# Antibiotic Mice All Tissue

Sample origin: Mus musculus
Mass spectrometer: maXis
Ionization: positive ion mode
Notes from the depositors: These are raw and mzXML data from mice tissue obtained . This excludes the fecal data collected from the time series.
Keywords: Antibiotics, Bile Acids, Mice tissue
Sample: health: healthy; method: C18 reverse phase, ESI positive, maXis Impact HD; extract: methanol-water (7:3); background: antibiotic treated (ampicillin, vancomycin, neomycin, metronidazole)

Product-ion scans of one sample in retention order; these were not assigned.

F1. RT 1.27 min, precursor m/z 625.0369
MZ:269.9345; y:1
MZ:289.9404; y:1
MZ:290.9233; y:2
MZ:291.9345; y:2
MZ:329.9578; y:1
MZ:331.9520; y:2
MZ:351.9587; y:2
MZ:353.9543; y:1
MZ:393.9704; y:6
MZ:411.9708; y:1
MZ:413.9744; y:3
MZ:415.9704; y:3
MZ:416.9615; y:1
MZ:455.9858; y:5
MZ:475.9998; y:4
MZ:477.9919; y:6
MZ:478.9874; y:2
MZ:494.0121; y:1
MZ:540.0043; y:15
MZ:541.0072; y:5
MZ:558.0173; y:8
MZ:559.0427; y:1
MZ:621.9323; y:2
MZ:622.0298; y:100
MZ:623.0323; y:29

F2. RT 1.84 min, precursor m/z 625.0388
MZ:269.9328; y:1
MZ:289.9508; y:1
MZ:329.9535; y:1
MZ:351.9544; y:1
MZ:353.9578; y:1
MZ:393.9694; y:2
MZ:395.9683; y:2
MZ:413.9735; y:1
MZ:415.9772; y:2
MZ:416.9596; y:1
MZ:455.9895; y:2
MZ:457.9844; y:1
MZ:475.9961; y:4
MZ:477.9900; y:6
MZ:478.9877; y:2
MZ:539.9194; y:1
MZ:540.0021; y:16
MZ:541.0066; y:3
MZ:558.0231; y:5
MZ:621.8731; y:1
MZ:622.0298; y:100
MZ:623.0322; y:27

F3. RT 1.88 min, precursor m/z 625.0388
MZ:287.9444; y:1
MZ:289.9378; y:1
MZ:331.9540; y:2
MZ:351.9643; y:1
MZ:393.9685; y:3
MZ:394.9634; y:1
MZ:413.9778; y:2
MZ:414.9835; y:1
MZ:415.9749; y:2
MZ:416.9551; y:1
MZ:455.9901; y:4
MZ:457.9821; y:2
MZ:475.9935; y:5
MZ:477.9872; y:5
MZ:478.9889; y:1
MZ:540.0082; y:15
MZ:541.0082; y:4
MZ:558.0128; y:4
MZ:622.0289; y:100
MZ:623.0333; y:31

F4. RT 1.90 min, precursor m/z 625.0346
MZ:285.9481; y:1
MZ:287.9526; y:1
MZ:331.9494; y:1
MZ:351.9569; y:2
MZ:393.9644; y:4
MZ:413.9789; y:3
MZ:414.9652; y:1
MZ:415.9695; y:2
MZ:455.9873; y:2
MZ:457.9790; y:1
MZ:475.9894; y:3
MZ:477.9872; y:6
MZ:540.0023; y:13
MZ:541.0052; y:3
MZ:558.0183; y:5
MZ:559.0203; y:2
MZ:622.0261; y:100
MZ:623.0332; y:25

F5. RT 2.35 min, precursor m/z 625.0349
MZ:168.0001; y:1
MZ:247.9324; y:2
MZ:266.9313; y:1
MZ:287.9464; y:3
MZ:289.9467; y:1
MZ:290.0114; y:1
MZ:291.9459; y:1
MZ:292.9279; y:1
MZ:331.9495; y:3
MZ:349.9597; y:2
MZ:351.9649; y:1
MZ:353.9545; y:1
MZ:354.9467; y:1
MZ:393.9656; y:4
MZ:413.9672; y:2
MZ:415.9694; y:3
MZ:416.9774; y:1
MZ:455.9851; y:3
MZ:475.9925; y:5
MZ:477.9287; y:1
MZ:477.9927; y:7
MZ:540.0086; y:13
MZ:541.0107; y:4
MZ:558.0209; y:5
MZ:621.9438; y:2
MZ:622.0292; y:100
MZ:623.0320; y:27

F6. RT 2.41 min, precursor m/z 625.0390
MZ:289.9452; y:2
MZ:291.9401; y:1
MZ:329.9596; y:2
MZ:331.9525; y:3
MZ:332.9438; y:1
MZ:351.9579; y:2
MZ:353.9540; y:1
MZ:373.9593; y:2
MZ:393.9707; y:3
MZ:395.9590; y:1
MZ:411.9877; y:1
MZ:413.9802; y:2
MZ:415.9663; y:2
MZ:455.9812; y:2
MZ:457.9876; y:2
MZ:475.9918; y:5
MZ:477.9868; y:4
MZ:478.9900; y:1
MZ:540.0082; y:11
MZ:541.0065; y:3
MZ:558.0153; y:4
MZ:559.0326; y:1
MZ:621.9241; y:2
MZ:622.0287; y:100
MZ:622.9445; y:1
MZ:623.0367; y:25

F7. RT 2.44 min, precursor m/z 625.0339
MZ:245.9389; y:2
MZ:287.9434; y:1
MZ:289.9386; y:1
MZ:311.9486; y:1
MZ:331.9454; y:2
MZ:351.9635; y:2
MZ:353.9531; y:1
MZ:393.9673; y:4
MZ:411.9677; y:1
MZ:413.9734; y:2
MZ:415.9682; y:2
MZ:455.9857; y:3
MZ:475.9946; y:2
MZ:477.9859; y:5
MZ:478.9902; y:1
MZ:540.0053; y:17
MZ:541.0147; y:3
MZ:542.0184; y:1
MZ:558.0089; y:6
MZ:559.0082; y:2
MZ:621.9426; y:4
MZ:622.0276; y:100
MZ:623.0342; y:25

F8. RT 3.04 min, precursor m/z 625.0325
MZ:289.9355; y:1
MZ:291.9375; y:1
MZ:331.9515; y:1
MZ:349.9637; y:1
MZ:351.9606; y:1
MZ:371.9812; y:1
MZ:393.9660; y:2
MZ:413.9767; y:2
MZ:414.9743; y:1
MZ:415.9705; y:2
MZ:455.9874; y:3
MZ:475.9901; y:3
MZ:477.9917; y:6
MZ:478.9870; y:1
MZ:540.0054; y:12
MZ:541.0111; y:3
MZ:558.0120; y:3
MZ:559.0228; y:2
MZ:622.0284; y:100
MZ:623.0323; y:27

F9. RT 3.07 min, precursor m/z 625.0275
MZ:204.9817; y:1
MZ:269.9317; y:2
MZ:274.9333; y:1
MZ:287.9490; y:2
MZ:289.9460; y:1
MZ:290.9216; y:2
MZ:291.9419; y:1
MZ:329.9597; y:2
MZ:331.9550; y:4
MZ:333.9439; y:2
MZ:351.9615; y:3
MZ:353.9548; y:1
MZ:393.9647; y:7
MZ:413.9746; y:3
MZ:415.9725; y:4
MZ:416.9612; y:2
MZ:455.9920; y:4
MZ:457.9832; y:2
MZ:475.9891; y:4
MZ:477.9896; y:12
MZ:539.9527; y:3
MZ:540.0062; y:21
MZ:541.0078; y:3
MZ:558.0209; y:4
MZ:559.0136; y:2
MZ:621.9081; y:1
MZ:622.0299; y:100
MZ:623.0325; y:29

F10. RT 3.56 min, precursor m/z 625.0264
MZ:267.9386; y:1
MZ:289.9509; y:1
MZ:290.9311; y:1
MZ:329.9615; y:1
MZ:331.9532; y:3
MZ:349.9592; y:1
MZ:351.9511; y:2
MZ:393.9766; y:3
MZ:394.9682; y:1
MZ:411.9878; y:1
MZ:413.9747; y:3
MZ:415.9693; y:2
MZ:455.9821; y:3
MZ:457.9872; y:2
MZ:475.9944; y:4
MZ:476.9893; y:1
MZ:477.9914; y:7
MZ:478.9838; y:2
MZ:539.9411; y:2
MZ:540.0052; y:14
MZ:541.0049; y:3
MZ:558.0195; y:4
MZ:622.0304; y:100
MZ:623.0315; y:28

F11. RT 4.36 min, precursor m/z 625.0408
MZ:125.9931; y:1
MZ:254.9228; y:1
MZ:287.9414; y:1
MZ:291.9324; y:2
MZ:331.9604; y:2
MZ:349.9720; y:2
MZ:351.9564; y:2
MZ:353.9549; y:1
MZ:393.9699; y:4
MZ:395.9608; y:1
MZ:411.9827; y:1
MZ:413.9753; y:3
MZ:414.9546; y:1
MZ:415.9662; y:3
MZ:455.9836; y:3
MZ:475.9970; y:2
MZ:476.9931; y:1
MZ:477.9779; y:4
MZ:478.9738; y:1
MZ:539.9437; y:2
MZ:540.0033; y:15
MZ:541.0089; y:4
MZ:558.0180; y:5
MZ:559.0209; y:3
MZ:621.8994; y:2
MZ:622.0290; y:100
MZ:622.9603; y:3
MZ:623.0330; y:22

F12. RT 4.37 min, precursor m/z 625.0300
MZ:269.9305; y:1
MZ:274.9305; y:1
MZ:289.9408; y:1
MZ:290.9256; y:1
MZ:311.9494; y:1
MZ:331.9519; y:3
MZ:333.9468; y:1
MZ:334.9357; y:1
MZ:351.9608; y:2
MZ:353.9504; y:1
MZ:393.9646; y:2
MZ:395.9599; y:1
MZ:413.9814; y:2
MZ:415.9738; y:2
MZ:416.9642; y:1
MZ:455.9879; y:3
MZ:475.9947; y:4
MZ:477.9888; y:5
MZ:478.9850; y:1
MZ:539.9501; y:2
MZ:540.0056; y:15
MZ:541.0117; y:3
MZ:558.0157; y:5
MZ:621.9236; y:1
MZ:622.0283; y:100
MZ:623.0319; y:27

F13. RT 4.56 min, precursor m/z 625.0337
MZ:125.9926; y:1
MZ:185.9446; y:1
MZ:289.9482; y:2
MZ:291.9362; y:1
MZ:329.9590; y:1
MZ:331.9593; y:2
MZ:351.9595; y:2
MZ:352.9416; y:1
MZ:371.9674; y:1
MZ:393.9702; y:6
MZ:413.9452; y:1
MZ:413.9827; y:3
MZ:415.9801; y:2
MZ:455.9913; y:5
MZ:475.9931; y:5
MZ:477.9832; y:4
MZ:478.9938; y:1
MZ:540.0077; y:15
MZ:540.9995; y:2
MZ:558.0197; y:5
MZ:621.9201; y:3
MZ:622.0304; y:100
MZ:622.9419; y:2
MZ:623.0314; y:32

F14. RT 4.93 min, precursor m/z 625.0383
MZ:287.9495; y:2
MZ:331.9494; y:2
MZ:393.9744; y:4
MZ:395.9684; y:1
MZ:413.9698; y:2
MZ:415.9761; y:3
MZ:455.9882; y:3
MZ:457.9822; y:3
MZ:475.9950; y:6
MZ:477.0188; y:1
MZ:477.9891; y:7
MZ:478.9874; y:2
MZ:540.0068; y:13
MZ:541.0043; y:3
MZ:558.0159; y:6
MZ:559.0252; y:1
MZ:622.0276; y:100
MZ:623.0312; y:32
MZ:625.0321; y:1

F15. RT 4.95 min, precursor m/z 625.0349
MZ:125.9908; y:2
MZ:286.9714; y:1
MZ:287.9426; y:1
MZ:289.9416; y:1
MZ:291.9357; y:1
MZ:311.9492; y:1
MZ:331.9509; y:2
MZ:336.9513; y:1
MZ:351.9567; y:2
MZ:353.9519; y:1
MZ:373.9753; y:1
MZ:393.9702; y:2
MZ:413.9765; y:2
MZ:415.9731; y:2
MZ:455.9936; y:3
MZ:457.9907; y:1
MZ:476.0041; y:2
MZ:477.9872; y:5
MZ:478.9895; y:1
MZ:495.9970; y:1
MZ:540.0070; y:15
MZ:541.0089; y:3
MZ:542.0088; y:1
MZ:558.0217; y:6
MZ:622.0295; y:100
MZ:622.9602; y:1
MZ:623.0312; y:25

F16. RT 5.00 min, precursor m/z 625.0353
MZ:204.9677; y:1
MZ:245.9388; y:1
MZ:248.9176; y:1
MZ:289.9415; y:2
MZ:290.9324; y:2
MZ:291.9361; y:3
MZ:331.9477; y:2
MZ:333.9529; y:1
MZ:351.9558; y:1
MZ:353.9498; y:2
MZ:393.9704; y:4
MZ:395.9643; y:1
MZ:411.9821; y:2
MZ:413.9700; y:1
MZ:415.9731; y:2
MZ:455.9875; y:3
MZ:475.9912; y:3
MZ:477.9868; y:10
MZ:478.9911; y:2
MZ:496.0112; y:1
MZ:540.0105; y:15
MZ:541.0046; y:3
MZ:558.0133; y:5
MZ:559.0179; y:1
MZ:621.9074; y:2
MZ:622.0294; y:100
MZ:622.9333; y:2
MZ:623.0341; y:29

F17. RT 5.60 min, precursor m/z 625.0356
MZ:99.9987; y:1
MZ:125.9854; y:1
MZ:331.9615; y:2
MZ:352.9589; y:1
MZ:353.9551; y:2
MZ:391.9705; y:1
MZ:393.9733; y:2
MZ:413.9719; y:2
MZ:415.9704; y:1
MZ:455.9833; y:3
MZ:457.9943; y:1
MZ:475.9923; y:4
MZ:477.9924; y:5
MZ:478.9842; y:1
MZ:540.0051; y:12
MZ:541.0114; y:2
MZ:558.0189; y:4
MZ:622.0284; y:100
MZ:623.0338; y:23

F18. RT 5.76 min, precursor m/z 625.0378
MZ:248.9806; y:1
MZ:267.9474; y:1
MZ:272.9349; y:1
MZ:287.9496; y:2
MZ:289.9421; y:1
MZ:290.9306; y:1
MZ:331.9473; y:2
MZ:333.9592; y:1
MZ:351.9596; y:2
MZ:373.9680; y:2
MZ:393.9695; y:5
MZ:395.9713; y:1
MZ:413.9782; y:3
MZ:415.9740; y:2
MZ:416.9746; y:1
MZ:455.9843; y:4
MZ:475.9919; y:4
MZ:477.9863; y:6
MZ:478.9919; y:1
MZ:540.0032; y:14
MZ:541.0103; y:4
MZ:558.0135; y:4
MZ:559.0154; y:2
MZ:560.0308; y:2
MZ:622.0278; y:100
MZ:623.0298; y:27

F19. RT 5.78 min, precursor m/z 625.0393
MZ:204.9775; y:1
MZ:269.9378; y:1
MZ:311.9426; y:1
MZ:331.9547; y:2
MZ:333.9431; y:2
MZ:351.9598; y:1
MZ:353.9488; y:1
MZ:373.9643; y:1
MZ:391.9686; y:1
MZ:393.9691; y:6
MZ:395.9673; y:2
MZ:413.9758; y:6
MZ:415.9762; y:4
MZ:455.9863; y:2
MZ:457.9885; y:2
MZ:475.9937; y:3
MZ:477.9926; y:6
MZ:478.9814; y:1
MZ:539.9351; y:1
MZ:540.0098; y:15
MZ:541.0263; y:2
MZ:558.0165; y:4
MZ:559.0250; y:2
MZ:621.8680; y:1
MZ:621.9314; y:3
MZ:622.0307; y:100
MZ:623.0324; y:28
MZ:625.0320; y:2

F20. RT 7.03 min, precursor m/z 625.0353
MZ:125.9944; y:2
MZ:148.0595; y:1
MZ:227.1646; y:1
MZ:274.9331; y:2
MZ:290.0143; y:1
MZ:290.9322; y:1
MZ:310.9525; y:1
MZ:311.9448; y:1
MZ:329.9560; y:2
MZ:333.9456; y:2
MZ:336.9553; y:1
MZ:349.9636; y:2
MZ:393.9699; y:7
MZ:413.9764; y:2
MZ:415.9573; y:1
MZ:455.9914; y:3
MZ:475.9839; y:2
MZ:476.9856; y:1
MZ:477.9832; y:6
MZ:478.0196; y:2
MZ:478.9889; y:2
MZ:540.0111; y:13
MZ:541.0120; y:3
MZ:558.0129; y:6
MZ:559.0239; y:3
MZ:621.7711; y:1
MZ:622.0286; y:100
MZ:623.0291; y:27

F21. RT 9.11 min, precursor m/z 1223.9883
MZ:401.3392; y:20
MZ:402.3430; y:10
MZ:403.3490; y:2
MZ:423.3212; y:100
MZ:424.3259; y:30
MZ:425.3283; y:5
MZ:441.3324; y:54
MZ:442.3362; y:16
MZ:443.3376; y:2
MZ:464.3503; y:2
MZ:801.6755; y:1
MZ:802.6768; y:2
MZ:823.6555; y:54
MZ:824.6600; y:31
MZ:825.6627; y:9
MZ:826.6685; y:2

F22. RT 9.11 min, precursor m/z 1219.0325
MZ:401.3395; y:100
MZ:402.3437; y:31
MZ:403.3464; y:4
MZ:423.3222; y:47
MZ:424.3257; y:4
MZ:441.3335; y:25
MZ:442.3390; y:2
MZ:801.6708; y:9
MZ:802.6831; y:5
MZ:803.6890; y:1
MZ:823.6582; y:19
MZ:824.6599; y:3

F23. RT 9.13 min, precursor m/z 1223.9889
MZ:401.3403; y:16
MZ:402.3433; y:10
MZ:403.3459; y:2
MZ:423.3216; y:100
MZ:424.3252; y:30
MZ:425.3277; y:5
MZ:441.3321; y:49
MZ:442.3352; y:15
MZ:443.3392; y:2
MZ:464.3486; y:1
MZ:801.6727; y:1
MZ:802.6802; y:2
MZ:803.6809; y:1
MZ:823.6563; y:72
MZ:824.6597; y:42
MZ:825.6620; y:12
MZ:826.6675; y:2

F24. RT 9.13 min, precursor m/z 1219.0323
MZ:401.3395; y:100
MZ:402.3433; y:28
MZ:403.3462; y:4
MZ:423.3218; y:41
MZ:424.3264; y:3
MZ:441.3329; y:22
MZ:442.3407; y:1
MZ:801.6750; y:8
MZ:802.6796; y:5
MZ:803.6809; y:1
MZ:823.6560; y:18
MZ:824.6614; y:3

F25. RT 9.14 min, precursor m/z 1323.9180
MZ:401.3418; y:7
MZ:402.3460; y:4
MZ:423.3254; y:7
MZ:424.3205; y:3
MZ:441.3305; y:15
MZ:501.2613; y:7
MZ:502.2583; y:3
MZ:521.2655; y:3
MZ:523.1558; y:7
MZ:523.2468; y:100
MZ:524.2481; y:54
MZ:525.2621; y:19
MZ:526.2420; y:3
MZ:626.5004; y:3
MZ:823.6526; y:3
MZ:885.6145; y:3
MZ:923.5721; y:17
MZ:924.5606; y:8
MZ:924.6077; y:9
MZ:925.5895; y:4
MZ:926.5756; y:3

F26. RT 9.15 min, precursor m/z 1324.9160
MZ:423.3165; y:9
MZ:424.3335; y:5
MZ:441.3292; y:16
MZ:501.2699; y:3
MZ:521.2423; y:7
MZ:523.1281; y:4
MZ:523.2490; y:100
MZ:524.2543; y:60
MZ:525.2501; y:20
MZ:526.2488; y:5
MZ:541.2527; y:6
MZ:823.6488; y:8
MZ:921.5906; y:3
MZ:923.5712; y:13
MZ:924.5823; y:12
MZ:925.5948; y:4

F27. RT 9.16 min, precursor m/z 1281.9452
MZ:82.9445; y:3
MZ:187.1037; y:2
MZ:383.3329; y:6
MZ:481.2082; y:6
MZ:481.2801; y:100
MZ:482.2868; y:25
MZ:483.1830; y:2
MZ:483.2841; y:21
MZ:484.2844; y:6
MZ:485.2832; y:2
MZ:881.6129; y:4
MZ:883.5887; y:2

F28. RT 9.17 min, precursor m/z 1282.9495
MZ:343.0132; y:3
MZ:343.9571; y:4
MZ:383.3310; y:3
MZ:481.2785; y:100
MZ:482.2811; y:26
MZ:483.2294; y:5
MZ:483.2756; y:45
MZ:484.2876; y:7
MZ:563.2575; y:3
MZ:882.6074; y:5

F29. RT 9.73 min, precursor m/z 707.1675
MZ:167.0597; y:13
MZ:169.0480; y:4
MZ:223.0609; y:12
MZ:224.0638; y:6
MZ:225.0413; y:10
MZ:225.0604; y:10
MZ:227.0431; y:6
MZ:285.0091; y:6
MZ:287.0030; y:10
MZ:297.0724; y:6
MZ:299.0613; y:22
MZ:300.0565; y:4
MZ:301.0571; y:13
MZ:302.0637; y:6
MZ:341.0136; y:6
MZ:342.0275; y:4
MZ:343.0098; y:4
MZ:355.0641; y:16
MZ:356.0687; y:17
MZ:357.0688; y:23
MZ:358.0583; y:5
MZ:359.0234; y:7
MZ:361.0205; y:15
MZ:362.0403; y:6
MZ:371.0929; y:7
MZ:372.1039; y:7
MZ:373.0956; y:6
MZ:707.1686; y:100

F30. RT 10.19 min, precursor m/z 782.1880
MZ:223.0634; y:11
MZ:225.0589; y:18
MZ:226.0509; y:8
MZ:284.8075; y:6
MZ:285.0123; y:7
MZ:287.0052; y:6
MZ:297.0836; y:10
MZ:299.0601; y:8
MZ:300.0665; y:13
MZ:301.0599; y:12
MZ:304.0193; y:6
MZ:355.0764; y:22
MZ:356.0721; y:26
MZ:357.0634; y:12
MZ:358.0634; y:8
MZ:359.0198; y:20
MZ:359.0700; y:6
MZ:360.0266; y:16
MZ:361.0202; y:15
MZ:362.0273; y:7
MZ:363.0099; y:6
MZ:371.0959; y:17
MZ:373.0924; y:15
MZ:374.1002; y:6
MZ:375.0746; y:7
MZ:430.0858; y:8
MZ:559.4977; y:8
MZ:782.1842; y:100
